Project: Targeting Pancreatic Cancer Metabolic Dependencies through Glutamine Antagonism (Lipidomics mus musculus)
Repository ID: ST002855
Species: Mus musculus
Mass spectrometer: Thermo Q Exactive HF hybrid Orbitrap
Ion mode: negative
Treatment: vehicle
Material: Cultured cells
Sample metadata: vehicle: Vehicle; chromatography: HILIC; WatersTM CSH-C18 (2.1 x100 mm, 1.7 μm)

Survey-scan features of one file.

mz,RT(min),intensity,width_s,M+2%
371.0662,2.06,7.2e3,9,-
407.2836,2.06,6.5e3,6,-
553.8752,2.08,4.4e4,5,-
522.2841,2.08,2.8e4,9,-
539.8597,2.08,2.8e4,9,-
698.9119,2.08,1.9e4,13,-
526.3151,2.08,1.7e4,6,-
571.1942,2.08,1.6e4,10,-
422.1693,2.08,1.4e4,6,-
451.8435,2.08,1.4e4,9,-
596.8941,2.08,1.3e4,10,-
353.2161,2.08,1.1e4,13,-
551.8805,2.08,1.1e4,9,-
350.9361,2.08,1.0e4,73,-
523.0014,2.08,9.9e3,15,-
381.1662,2.08,9.3e3,13,-
553.9119,2.08,7.4e3,10,-
408.1621,2.08,6.5e3,8,-
397.1588,2.10,3.6e4,10,40
503.2067,2.10,2.5e4,9,-
459.1498,2.10,2.1e4,12,-
679.3085,2.10,1.4e4,10,-
585.2100,2.10,1.0e4,6,-
506.1808,2.10,8.8e3,6,-
701.3902,2.10,7.7e3,8,-
367.2444,2.12,1.0e4,66,-
479.1621,2.12,8.4e3,9,-
401.2348,2.12,8.0e3,9,-
653.1977,2.12,7.3e3,8,-
509.2890,2.14,3.2e4,10,-
381.1137,2.14,1.5e4,18,-
355.2284,2.16,1.5e4,9,-
552.3316,2.16,1.5e4,13,-
396.2549,2.16,9.6e3,8,-
448.3440,2.18,9.6e3,9,-
623.3217,2.23,1.3e4,13,-
539.8603,2.30,9.8e3,7,-
418.3546,2.32,4.1e4,8,-
404.3388,2.32,1.5e4,8,-
557.3108,2.32,6.4e3,8,-
